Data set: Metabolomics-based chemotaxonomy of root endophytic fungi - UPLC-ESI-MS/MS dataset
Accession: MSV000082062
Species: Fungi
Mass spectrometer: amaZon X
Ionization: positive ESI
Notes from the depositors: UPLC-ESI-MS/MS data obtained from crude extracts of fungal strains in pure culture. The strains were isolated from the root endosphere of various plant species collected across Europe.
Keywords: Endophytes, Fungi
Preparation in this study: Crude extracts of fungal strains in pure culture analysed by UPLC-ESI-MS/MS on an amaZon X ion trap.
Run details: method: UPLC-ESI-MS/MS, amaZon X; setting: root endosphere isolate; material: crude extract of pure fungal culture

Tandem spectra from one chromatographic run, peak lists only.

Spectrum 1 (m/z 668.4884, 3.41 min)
# m/z (Th)|I [%]
210.1796|100
228.1563|70
441.2292|56
658.0309|54
541.3099|42
200.1051|42
648.9752|37
649.8893|36
641.4224|35
541.4540|33
620.9360|31
214.1274|28
527.0226|25
196.1718|24
622.7354|23
459.1451|23
570.5410|21
429.9594|20
607.4340|20
649.1556|20
604.0914|20
567.8428|18
215.9594|18
493.9592|17
660.0112|17
579.0481|16
640.3085|16
567.0859|15

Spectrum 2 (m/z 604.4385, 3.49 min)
# m/z (Th)|I [%]
489.1748|100
490.1943|24
461.2262|13
360.1572|12
326.1373|12
227.0800|7
261.1385|7
441.2223|6
462.2361|4
361.1657|3
327.1743|3

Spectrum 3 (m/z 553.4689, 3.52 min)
# m/z (Th)|I [%]
244.1013|100
245.1026|39
343.1672|27
536.1244|11
536.9437|6
310.2007|6
227.1196|6
344.1775|5
538.0242|5
353.1437|4
360.7586|3
353.9912|3
443.1471|3
520.0770|3
530.3351|3
424.2039|3
459.7406|3
345.2079|3

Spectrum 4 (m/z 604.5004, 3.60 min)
# m/z (Th)|I [%]
489.1620|100
490.1650|35
326.1007|10
360.1354|9
461.1606|9
462.1962|8
491.0983|5
441.0417|5
587.1949|5
586.1475|4
227.0505|4
372.1108|3
169.0865|3
293.0464|3
361.1893|3

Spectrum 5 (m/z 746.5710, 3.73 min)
# m/z (Th)|I [%]
682.2233|100
736.6495|32
683.2159|30
594.7140|16
656.0011|14
438.4908|14
684.0912|13
727.6313|12
657.2307|11
722.5218|10
350.1471|10
728.7343|10
596.0532|10
226.0220|10
636.9280|10
664.8656|9
597.2516|9
726.9805|9
700.1265|9
240.9593|8
538.6156|8
730.6158|8
699.8204|8
684.3444|8
668.3151|8
388.9904|8
546.8344|7
721.8508|7

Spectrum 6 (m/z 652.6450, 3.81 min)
# m/z (Th)|I [%]
440.2103|100
244.1115|75
441.1982|22
245.1259|9
409.2486|9
227.0792|4
442.2453|3

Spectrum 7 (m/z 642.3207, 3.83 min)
# m/z (Th)|I [%]
472.1911|100
473.2527|29
525.2174|26
624.2818|14
625.2624|7
626.2835|6
508.1645|5
355.0656|4
414.2007|4
526.2305|3
605.0795|3

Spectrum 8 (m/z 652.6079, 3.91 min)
# m/z (Th)|I [%]
440.1985|100
244.0816|79
441.1974|15
245.1269|9
409.2227|9
227.0032|4
381.2962|3

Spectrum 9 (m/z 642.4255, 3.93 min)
# m/z (Th)|I [%]
472.2071|100
473.1967|59
432.1073|24
625.0511|20
624.1432|20
609.0535|14
626.0627|13
414.2233|12
550.8730|12
537.9905|12
607.0516|11
622.8992|11
474.2797|11
196.0988|10
327.1666|10
594.9825|10
526.3107|9
579.1615|9
476.1734|9
341.9905|9
584.1157|8
633.3030|8
602.9906|8
226.0515|8
593.1794|8
433.0851|7
385.1470|7
638.0971|7

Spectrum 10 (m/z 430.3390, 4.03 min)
# m/z (Th)|I [%]
411.8041|100
411.0269|82
413.1018|77
311.0891|74
355.1006|73
414.3138|68
366.1156|68
211.0529|53
197.1157|47
340.0647|44
332.0847|43
385.9344|42
310.0960|42
386.1054|40
237.9901|39
412.1020|38
409.3447|37
368.8353|37
406.4926|37
346.1156|36
386.8705|36
391.3343|34
403.6704|33
193.0219|33
283.3028|32
384.1577|32
412.3400|31
176.0957|29

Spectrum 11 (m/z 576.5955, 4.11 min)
# m/z (Th)|I [%]
461.2506|100
326.1862|87
251.1285|48
211.1109|43
462.1976|30
183.1586|21
327.1422|17
252.1263|11
439.1829|9
223.1705|8
212.0804|6
433.3079|6
463.2759|4
392.2255|4
558.2352|4

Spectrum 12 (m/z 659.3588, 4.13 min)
# m/z (Th)|I [%]
489.1712|100
245.0933|35
490.1667|23
415.1866|12
387.2018|8
246.1066|5
217.1292|4
416.1597|4

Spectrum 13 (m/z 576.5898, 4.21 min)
# m/z (Th)|I [%]
326.1627|100
461.2355|99
251.0876|49
211.1384|28
462.2280|28
183.1660|20
327.1569|18
463.2634|10
439.2745|8
557.2330|7
212.1405|7
223.1674|7
229.1237|7
514.2668|6
530.9713|6
440.2549|6
326.7936|5
397.2419|5
531.2122|5
512.0244|4
392.3152|4
559.2360|4
324.2122|4
252.1553|4
348.1122|4
328.1053|3
477.9641|3
376.1087|3

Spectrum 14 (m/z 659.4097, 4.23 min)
# m/z (Th)|I [%]
489.1844|100
245.0545|49
490.1944|23
640.1805|18
415.1978|16
641.1266|15
597.2083|8
513.0341|8
246.0869|8
642.0194|7
621.9991|6
619.1470|5
416.2190|5
404.0210|5
491.2458|5
482.4970|5
644.4601|5
542.0847|5
390.0602|4
590.8165|4
530.1726|4
549.1158|4
508.1157|4
546.1469|4
495.1487|4
539.9733|4
639.7731|4
524.8347|4

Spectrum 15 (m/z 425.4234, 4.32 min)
# m/z (Th)|I [%]
407.1986|100
408.1668|23
256.1364|14
389.2046|9
170.1073|9
138.0851|8
238.1290|7
265.1496|5
409.2238|5
307.1566|3
390.1694|3
257.1196|3

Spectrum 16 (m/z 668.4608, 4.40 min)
# m/z (Th)|I [%]
440.2013|100
210.1757|25
441.1950|23
229.1113|13
650.0833|7
212.0696|7
440.8711|6
398.0331|6
648.9315|6
213.0237|6
196.1555|6
455.3259|5
651.2717|5
604.0535|5
423.1627|5
650.9706|4
326.0316|4
621.8334|4
543.2094|4
633.9156|4
498.1469|4
366.1608|4
621.0755|4
540.9370|4
650.3171|4
600.0531|3
587.0531|3
636.9355|3

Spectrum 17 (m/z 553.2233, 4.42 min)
# m/z (Th)|I [%]
326.1746|100
507.2043|17
327.1846|17
229.1708|6
535.2058|5
534.1564|5
418.6668|5
508.2838|4
463.2821|3
509.1013|3
465.1530|3

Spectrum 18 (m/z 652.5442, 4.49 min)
# m/z (Th)|I [%]
244.0882|100
440.1999|90
336.1422|79
635.2438|62
338.0554|53
381.0568|49
634.9328|42
337.0983|32
607.0073|31
634.1572|31
441.0573|28
441.2737|28
636.0651|21
457.0097|21
509.0753|21
633.1191|21
427.1978|20
442.0667|19
210.1958|18
606.0507|18
588.0466|18
524.9534|17
636.3072|17
526.0575|15
617.0032|15
350.1663|14
561.9183|14
629.2883|13

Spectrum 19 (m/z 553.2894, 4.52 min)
# m/z (Th)|I [%]
326.1841|100
327.2878|12
229.1199|10
534.9778|7
536.2144|5
534.2003|5
507.1031|5
506.0731|4
491.1378|4
537.1213|3

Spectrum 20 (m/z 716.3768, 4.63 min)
# m/z (Th)|I [%]
698.1452|100
699.1219|32
680.1633|29
459.9451|18
424.9569|11
442.9671|8
681.1379|8
580.0090|8
696.1641|8
460.9059|8
380.9456|7
420.9741|7
441.9324|6
553.0367|6
410.9416|6
654.1568|5
697.2548|5
571.0455|4
379.9664|4
667.1169|4
569.8938|4
385.0780|3
439.0298|3
597.9777|3

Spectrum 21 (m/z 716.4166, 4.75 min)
# m/z (Th)|I [%]
698.1478|100
680.1501|60
699.1284|32
681.1617|21
580.1027|9
696.1675|9
459.9813|7
548.0858|6
552.9651|6
654.1002|5
421.0031|5
424.9890|5
678.1805|4
589.0369|4
381.0032|4
442.9951|3
571.0190|3
442.0263|3
598.0123|3

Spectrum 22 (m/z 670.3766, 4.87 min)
# m/z (Th)|I [%]
652.1513|100
338.1018|87
653.1605|43
336.0862|32
651.1585|27
609.1732|24
337.1004|22
525.0654|20
210.1226|16
413.9380|16
354.1150|16
541.1302|15
608.1702|15
551.9620|14
441.2395|13
396.8878|12
355.1053|12
607.1726|11
526.0056|11
339.1035|11
228.1343|10
553.0847|10
654.1384|10
634.1080|10
523.8393|10
340.2213|9
542.0187|9
211.1687|8

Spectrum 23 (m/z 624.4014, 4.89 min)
# m/z (Th)|I [%]
368.9702|100
367.9846|57
497.0956|41
479.1235|21
354.1588|15
498.0636|12
369.9453|11
338.9916|11
595.1694|10
496.0156|10
467.0344|9
337.9935|9
406.9251|9
294.0784|8
324.1085|8
606.1105|8
494.1087|7
478.0023|7
565.1671|7
559.0988|7
309.1135|7
480.1281|6
367.0328|5
560.0771|5
366.0179|5
495.0119|5
607.0258|4
547.1756|4

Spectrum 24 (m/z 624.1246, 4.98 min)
# m/z (Th)|I [%]
368.9861|100
497.0500|52
367.9320|36
495.9967|27
308.1107|26
576.0796|18
338.1580|17
479.0392|14
369.9241|12
577.0574|12
338.9206|11
559.2138|11
308.9715|9
595.2316|8
606.1812|8
495.0551|8
494.1306|7
546.0581|7
528.1584|6
480.0424|6
337.2013|5
474.0531|5
309.2155|5
577.7992|5
339.9600|5
498.0596|5
461.0156|4
548.1578|4

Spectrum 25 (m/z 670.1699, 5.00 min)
# m/z (Th)|I [%]
652.1357|100
338.1162|57
210.1534|35
653.1321|34
651.1568|34
368.1161|29
354.1475|25
654.2635|25
324.0987|23
440.2430|19
606.1807|18
542.0151|18
614.9698|15
552.0215|14
608.1356|14
607.0790|13
355.0822|13
323.1158|13
469.1715|12
196.0910|12
639.0970|12
541.0498|11
524.0918|10
574.0973|10
609.0141|10
294.2361|10
668.3301|10
506.0675|10

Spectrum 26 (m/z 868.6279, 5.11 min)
# m/z (Th)|I [%]
723.4228|100
722.4598|85
866.6499|78
724.4453|34
414.3064|32
851.4830|19
551.0956|13
850.4443|12
415.3663|12
684.2169|9
416.3584|7
848.3555|5
576.3000|5
847.8848|5
856.8950|5
799.4726|4
776.7718|4
723.8837|4
849.2011|4
821.1982|4

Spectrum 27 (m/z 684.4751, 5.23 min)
# m/z (Th)|I [%]
411.0045|100
428.0010|61
438.0308|46
566.0443|43
421.0381|33
539.0364|33
666.1281|31
507.0558|30
396.9577|22
635.1157|22
407.0170|21
392.9686|20
521.0814|20
510.0739|20
439.0448|19
378.9547|18
411.9970|18
508.0756|13
428.9936|13
556.0166|12
391.0382|12
379.9479|11
348.9333|11
382.0518|10
381.0200|10
365.0032|10
667.0459|10
398.0070|10

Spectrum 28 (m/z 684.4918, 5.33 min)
# m/z (Th)|I [%]
338.1790|100
410.9831|93
507.0235|64
566.0570|62
437.9638|60
368.1201|59
427.9819|54
210.2107|49
668.2267|47
666.1301|46
539.0549|42
623.1116|36
397.0246|36
352.1092|35
420.9609|33
635.0502|33
369.1397|32
412.0031|30
370.0715|30
495.0271|30
664.1816|28
667.0857|27
527.1617|27
556.0432|26
348.8868|24
439.0983|23
228.1419|23
379.0112|23

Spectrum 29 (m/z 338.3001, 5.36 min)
# m/z (Th)|I [%]
210.0837|100
308.3030|63
279.0485|63
320.6880|57
191.9730|47
242.2094|47
207.1144|47
222.1312|45
197.0218|42
276.0220|42
145.8657|40
259.1792|36
151.0216|36
321.0315|36
148.9745|34
270.1154|33
206.0474|31
319.2667|31
246.0378|30
224.9281|30
303.3659|30
298.8035|29
150.1778|28
324.0223|25
245.1774|25
287.9901|24
283.6882|23
179.0215|23

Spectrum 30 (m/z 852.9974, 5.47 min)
# m/z (Th)|I [%]
707.4211|100
706.4004|55
708.3892|31
398.3868|26
399.3560|12
709.4789|4

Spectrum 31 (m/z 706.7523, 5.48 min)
# m/z (Th)|I [%]
560.3523|100
561.3507|63
398.3694|56
399.3530|31
562.3724|13
400.3916|7
380.3408|4

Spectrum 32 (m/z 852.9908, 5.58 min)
# m/z (Th)|I [%]
707.4125|100
706.4326|84
708.4175|54
398.3613|41
399.3897|32
850.5781|11

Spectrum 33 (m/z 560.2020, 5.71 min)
# m/z (Th)|I [%]
543.3134|100
398.3421|88
544.1761|86
512.1443|75
542.2092|70
380.3260|67
410.0954|56
292.1055|55
444.0385|53
433.0988|49
528.1736|48
432.1514|46
524.1797|44
431.0599|38
500.2037|37
541.2086|37
515.9688|36
495.0628|36
439.2442|34
404.0843|32
492.0392|32
464.7341|31
361.1388|30
441.1541|29
442.8451|28
470.0096|28
429.0467|27
279.3040|27

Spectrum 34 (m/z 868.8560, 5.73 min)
# m/z (Th)|I [%]
866.4478|100
722.3813|34
706.3909|33
850.3322|28
704.2424|26
723.4119|20
515.2536|20
707.3795|19
551.1233|18
552.0732|15
724.3716|14
553.1172|14
580.0663|14
831.3477|14
848.4284|13
581.0620|13
850.0715|13
851.3424|12
399.3008|12
398.3719|12
656.2254|11
804.2455|10
810.1673|10
847.8096|9
678.1156|9
770.1928|9
516.2194|9
849.2226|9

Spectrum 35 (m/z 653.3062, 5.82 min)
# m/z (Th)|I [%]
338.1157|100
368.1235|43
635.1243|38
440.2445|24
636.0934|21
244.1329|17
339.1228|15
634.2476|11
525.0421|11
534.0488|11
474.0353|7
381.9867|7
632.5220|6
532.0717|6
308.0816|6
637.0457|5
499.0198|5
507.1819|5
441.9375|5
505.1007|5
526.9160|5
621.2435|5
606.3856|4
390.1680|4
628.9731|4
465.1951|4
556.5535|4
427.1623|4

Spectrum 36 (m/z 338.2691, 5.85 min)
# m/z (Th)|I [%]
320.0960|100
247.0216|99
308.0529|97
301.9980|83
282.0848|80
303.2406|78
283.9750|71
248.1155|68
321.1120|66
223.0220|62
296.0861|61
278.9905|53
319.2603|52
165.0532|49
265.1625|46
321.2952|44
210.0306|43
266.9944|40
211.1469|39
286.8971|39
293.1159|38
311.1153|37
290.1785|36
174.9391|34
201.0840|32
188.7884|32
227.0531|31
231.0839|31

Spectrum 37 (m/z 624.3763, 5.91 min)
# m/z (Th)|I [%]
367.9251|100
338.0152|22
308.1216|19
368.9803|18
308.9711|13
593.1014|10
281.0623|9
306.9326|8
495.8512|6
339.9186|6
364.9858|5
324.9925|5
310.1186|5
336.9394|5
294.9028|5
338.9802|4
281.9099|4
561.1503|3
497.1833|3
370.0220|3
390.9347|3

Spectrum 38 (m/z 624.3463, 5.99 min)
# m/z (Th)|I [%]
308.1230|100
338.1074|92
605.1007|18
339.1275|18
608.0913|16
607.2396|15
309.1431|15
606.1548|11
507.1775|9
488.1552|7
340.1062|6
606.9308|6
588.0493|5
368.8888|5
498.1356|5
497.0418|5
563.1046|5
463.1527|5
436.1173|5
465.9727|5
368.0226|4
525.1239|4
594.1810|4
575.2361|4
310.1281|4
280.9919|4
480.0852|4
587.1954|4

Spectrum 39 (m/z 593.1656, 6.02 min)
# m/z (Th)|I [%]
308.1433|100
574.1229|75
489.0644|48
462.9597|47
575.1089|44
326.0977|34
466.0137|32
546.2460|30
529.1327|27
491.0714|27
548.0793|27
576.1705|25
488.0309|25
465.1160|24
556.2478|24
493.0161|23
576.9330|23
489.9673|22
461.9579|22
557.1358|22
547.2473|22
396.2581|21
530.9502|19
364.1079|19
464.0709|18
572.9407|18
544.0894|18
504.5546|17

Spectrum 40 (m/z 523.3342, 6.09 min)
# m/z (Th)|I [%]
505.0030|100
506.1384|53
504.2030|35
507.1313|26
348.1052|21
199.0399|20
478.2862|20
461.0146|19
271.0011|18
372.0282|16
477.2083|16
488.1305|15
302.0486|14
245.0342|14
335.0267|14
475.1458|13
515.6160|13
493.8367|13
493.2726|13
341.0845|12
163.1773|12
333.9991|12
375.0255|11
386.1033|11
316.0522|10
476.2703|10
336.0322|10
491.1019|10

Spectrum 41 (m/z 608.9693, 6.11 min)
# m/z (Th)|I [%]
590.1001|100
591.1979|84
592.1791|61
589.1595|43
306.0386|26
479.2059|26
366.9032|26
547.1589|23
577.1363|23
328.9944|21
589.5490|21
338.1087|20
480.0323|20
509.0616|19
564.0625|19
544.4598|18
450.0928|18
482.1108|17
490.0638|16
327.1158|16
546.2958|16
572.9462|16
495.0756|15
283.0874|15
575.1639|14
446.1080|14
533.1735|13
565.1792|13

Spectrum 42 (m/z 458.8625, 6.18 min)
# m/z (Th)|I [%]
439.2272|100
421.2144|56
441.2205|39
440.2535|36
403.2237|30
422.2209|26
423.1888|22
180.1109|17
225.0752|13
298.0954|12
351.1627|12
411.2444|12
265.1512|11
285.2132|11
442.1406|11
385.2160|11
283.1495|11
333.2008|10
311.1651|10
280.0432|10
281.1411|10
405.1489|10
369.1964|10
299.1687|9
287.1755|8
404.2207|8
317.1783|8
229.1436|8

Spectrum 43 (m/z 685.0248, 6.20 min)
# m/z (Th)|I [%]
668.2882|100
669.3449|69
210.1592|52
510.9593|46
665.2297|40
556.1544|37
666.2706|37
662.3657|32
667.0429|30
370.1125|30
622.0166|30
653.0234|26
621.0577|26
647.0877|24
648.0549|24
639.1961|24
639.0286|24
503.5277|24
230.0521|23
622.2170|21
587.2178|21
683.2906|20
211.1334|20
573.1804|19
455.6677|19
371.1577|18
427.3318|18
413.1993|18

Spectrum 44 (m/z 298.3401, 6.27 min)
# m/z (Th)|I [%]
241.2160|100
113.1358|57
130.1616|36
213.2389|20
242.2393|18
253.2694|18
279.1440|9
128.1724|8
225.2680|7
278.1267|7
227.2436|3
268.3344|3
280.0593|3

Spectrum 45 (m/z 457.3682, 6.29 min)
# m/z (Th)|I [%]
439.2187|100
421.2328|53
403.2397|46
440.2298|30
437.2668|28
438.2003|28
227.1592|27
422.2708|22
265.1714|21
404.2972|18
281.1458|18
263.1231|18
225.1439|17
385.2131|14
283.1129|14
420.1917|13
441.3170|13
199.1584|12
269.1062|11
267.2231|11
327.1398|11
311.1352|10
419.2894|10
241.1157|9
303.1793|9
333.1728|9
291.1684|9
245.2121|9

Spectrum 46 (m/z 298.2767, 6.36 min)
# m/z (Th)|I [%]
241.2664|100
130.1495|29
113.1332|28
279.0865|14
280.0920|14
253.2594|13
242.2513|11
111.1405|7
209.1583|6
180.0688|5
268.2369|4
281.2122|3

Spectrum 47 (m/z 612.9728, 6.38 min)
# m/z (Th)|I [%]
318.1063|100
593.1757|88
594.1672|44
493.1103|30
595.1948|28
564.1636|26
575.1690|25
295.1854|24
511.1330|21
495.0800|17
328.1475|16
296.1319|15
596.1449|14
344.1047|14
577.1359|13
475.1436|13
314.1279|11
496.1165|11
497.1022|10
476.0803|10
572.9860|10
546.8740|9
551.2435|9
565.1986|9
319.0751|9
477.2332|8
298.0098|8
484.9787|8

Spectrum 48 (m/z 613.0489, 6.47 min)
# m/z (Th)|I [%]
328.1504|100
595.1537|38
577.2025|18
268.1001|18
495.1476|16
596.1325|13
280.1388|12
180.0693|10
310.1057|10
329.1536|10
548.0766|9
578.1531|8
594.1462|7
566.1380|6
593.1615|6
511.1890|6
250.0759|5
325.2007|4
550.1958|4
549.0257|4
541.1761|4
496.0835|4
445.1172|4
565.2637|4
477.0176|4
513.1303|3
298.1265|3
592.9460|3

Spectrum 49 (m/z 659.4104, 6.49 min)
# m/z (Th)|I [%]
641.1356|100
541.0824|35
640.2385|30
280.1518|28
623.0684|27
298.1132|26
642.1463|26
294.0522|19
523.1071|18
344.0804|14
279.8001|12
641.6775|12
577.0859|12
594.2144|12
540.2449|11
624.0702|11
542.0385|11
193.1147|10
524.0944|9
605.0552|8
522.0928|8
361.1255|8
623.8433|7
559.1381|7
558.1570|7
556.1726|7
296.1704|7
505.1912|7

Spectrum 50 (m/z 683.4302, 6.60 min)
# m/z (Th)|I [%]
636.1744|100
621.2264|89
651.1406|86
537.0415|81
361.0276|45
459.0390|41
292.0565|40
432.0585|36
665.2029|35
506.0464|34
555.0318|34
523.0757|33
293.1191|32
507.0412|32
508.0273|31
647.2397|26
652.1545|24
409.0610|22
591.0829|21
457.0873|19
637.1492|19
306.1175|19
583.1067|19
490.1292|18
290.0516|17
322.1041|17
460.1239|17
565.0586|17

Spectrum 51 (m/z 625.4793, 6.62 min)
# m/z (Th)|I [%]
293.1265|100
593.1659|87
479.1751|58
475.0836|57
312.0849|55
575.1420|52
446.1088|41
594.1559|40
294.0775|39
607.1074|37
193.0330|36
507.0890|28
348.0894|23
493.0997|23
330.0958|21
262.1824|20
576.1457|19
461.2017|19
480.1647|18
234.1549|16
595.1139|15
428.0786|15
251.0948|14
447.1582|14
375.0452|13
547.1842|12
448.1466|12
509.1618|11
